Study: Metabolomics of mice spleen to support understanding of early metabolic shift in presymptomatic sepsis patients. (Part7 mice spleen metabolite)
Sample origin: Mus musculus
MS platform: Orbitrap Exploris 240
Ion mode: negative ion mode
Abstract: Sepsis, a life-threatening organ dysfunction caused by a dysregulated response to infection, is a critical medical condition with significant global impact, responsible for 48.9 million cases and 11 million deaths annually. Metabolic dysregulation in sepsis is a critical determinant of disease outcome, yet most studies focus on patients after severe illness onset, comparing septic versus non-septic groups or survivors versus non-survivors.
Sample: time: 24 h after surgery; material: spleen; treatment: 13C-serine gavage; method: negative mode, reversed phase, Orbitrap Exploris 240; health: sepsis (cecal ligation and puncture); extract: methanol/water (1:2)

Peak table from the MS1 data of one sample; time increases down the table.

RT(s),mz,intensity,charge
317,908.476,2.2e5,1
317,129.936,1.7e5,-
317,249.136,9.1e4,-
317,390.954,6.6e4,1
317,274.859,6.6e4,-
317,135.902,4.9e5,-
317,225.897,4.9e5,1
317,375.969,2.3e5,-
317,215.869,1.8e5,-
317,137.899,1.7e5,-
317,125.873,1.6e5,-
317,377.965,1.4e5,-
317,217.866,1.3e5,-
317,127.870,1.0e5,-
317,197.902,8.4e4,-
317,211.918,7.9e4,-
318,396.026,2.8e5,-
318,331.178,2.2e5,-
318,385.997,2.1e5,-
318,357.961,1.8e5,-
318,321.985,1.4e5,-
318,332.014,1.1e5,-
318,254.114,7.5e4,-
318,221.093,7.1e4,-
318,387.994,7.1e4,-
319,342.002,4.3e5,-
319,659.301,3.2e5,1
319,314.057,2.4e5,-
319,307.033,1.7e5,-
319,556.140,1.5e5,-
319,538.134,1.1e5,-
319,315.168,1.1e5,-
319,349.119,8.5e4,-
319,368.032,8.2e4,-
319,428.050,7.9e4,-
319,385.257,7.1e4,-
319,305.036,5.5e5,-
319,315.065,5.5e5,1
319,341.013,4.7e5,1
319,485.207,1.8e5,-
319,329.133,1.7e5,-
319,331.109,1.6e5,-
319,460.995,1.6e5,-
319,216.137,1.5e5,-
319,356.068,1.5e5,1
319,528.210,1.4e5,-
319,365.135,1.4e5,-
319,171.150,1.3e5,-
319,304.028,1.2e5,-
319,364.019,9.0e4,-
319,472.996,7.6e4,-
319,357.226,6.9e4,-
320,213.088,2.9e5,1
320,597.211,1.4e5,-
320,485.183,8.1e4,-
321,295.094,5.5e5,-
321,357.214,4.4e5,1
321,444.001,2.5e5,-
321,277.083,2.3e5,-
321,381.155,2.3e5,-
321,387.189,2.0e5,1
321,332.146,1.4e5,-
321,469.949,1.2e5,-
321,308.102,1.0e5,-
321,408.175,1.0e5,-
321,374.157,8.9e4,-
321,487.166,8.2e4,-
321,386.118,8.0e4,-
321,488.999,1.9e5,1
321,316.151,1.7e5,-
321,774.447,1.6e5,2
321,355.126,1.6e5,-
321,459.171,1.6e5,-
321,290.118,1.4e5,-
321,468.942,1.4e5,-
321,450.250,1.2e5,-
321,478.970,1.1e5,-
321,366.167,1.0e5,-
321,433.973,9.9e4,-
321,589.932,9.4e4,-
321,471.946,8.5e4,-
321,412.064,7.3e4,-
321,131.035,7.1e4,-
321,470.938,7.1e4,-
322,289.104,5.8e5,1
322,437.053,5.4e5,1
322,780.401,5.1e5,1
322,532.264,4.1e5,1
322,820.327,3.3e5,-
322,427.024,3.2e5,1
322,578.270,2.6e5,1
322,392.055,2.5e5,-
322,568.241,2.0e5,-
322,330.167,1.7e5,-
322,445.150,1.5e5,-
322,403.097,1.5e5,-
322,416.995,1.4e5,-
322,350.183,1.3e5,-
322,472.169,1.1e5,-
322,382.026,1.0e5,-
322,391.047,9.5e4,-
322,418.992,9.4e4,-
322,460.045,8.6e4,-
322,418.002,8.4e4,-
322,607.195,8.3e4,-
322,394.055,8.3e4,-
322,277.119,8.1e4,-
322,314.172,7.4e4,-
323,301.131,4.2e5,1
323,534.226,2.3e5,1
323,523.166,1.7e5,-
323,387.225,1.2e5,-
323,304.063,1.1e5,-
323,409.173,9.9e4,-
323,288.157,9.1e4,-
323,529.161,7.7e4,-
323,312.095,5.6e5,1
323,302.066,3.4e5,-
323,411.012,1.4e5,-
323,400.983,1.3e5,-
323,329.220,8.4e4,-
323,493.219,7.9e4,-
324,346.162,3.1e5,1
324,336.859,2.4e5,-
324,515.247,2.4e5,-
324,126.881,2.2e5,-
324,364.199,1.7e5,-
324,522.753,9.4e4,2
324,437.089,8.3e4,-
324,386.205,6.7e4,-
325,283.068,5.5e5,-
325,135.902,5.2e5,-
325,215.869,2.6e5,-
325,136.910,2.6e5,-
325,125.873,2.5e5,-
325,180.900,2.3e5,-
325,227.894,2.2e5,-
325,819.428,2.0e5,1
325,239.903,2.0e5,-
325,229.874,1.8e5,-
325,217.866,1.7e5,-
325,137.899,1.7e5,-
325,170.871,1.6e5,-
325,180.973,1.5e5,-
325,127.870,1.5e5,-
325,128.878,1.4e5,-
325,681.862,1.4e5,2
325,164.836,1.3e5,-
325,177.957,1.3e5,-
325,256.955,1.1e5,-
325,183.848,1.1e5,-
325,197.902,1.0e5,-
325,187.861,9.3e4,-
325,326.830,8.7e4,-
325,257.914,8.1e4,-
325,248.887,7.8e4,-
325,207.837,7.3e4,-
325,182.897,7.2e4,-
325,238.858,6.4e4,-
325,221.947,2.7e5,-
325,470.238,1.7e5,-
325,211.918,1.1e5,-
325,219.845,1.1e5,-
325,221.843,6.8e4,-
325,231.871,6.8e4,-
326,389.984,5.4e5,1
326,400.013,5.1e5,-
326,410.042,4.5e5,1
326,226.120,3.2e5,-
326,581.270,3.1e5,1
326,343.235,2.9e5,1
326,221.093,1.9e5,-
326,100.934,1.9e5,-
326,294.123,1.6e5,-
326,402.010,1.5e5,-
326,932.461,1.4e5,1
326,365.044,1.3e5,-
326,379.112,1.1e5,-
326,391.235,1.0e5,-
326,372.139,9.8e4,-
326,355.015,8.3e4,-
326,367.044,7.7e4,-
326,304.152,7.3e4,-
326,332.014,7.2e4,-
327,384.988,5.7e5,1
327,335.065,5.0e5,1
327,233.097,3.2e5,-
327,374.960,3.0e5,-
327,696.297,2.0e5,1
327,376.956,1.8e5,-
327,357.962,1.3e5,-
327,745.375,9.6e4,-
327,345.178,7.3e4,-
327,443.263,5.0e5,1
327,286.071,4.9e5,1
327,479.239,4.3e5,1
327,489.268,3.2e5,1
327,341.085,2.8e5,-
327,364.088,2.3e5,-
327,718.380,2.1e5,1
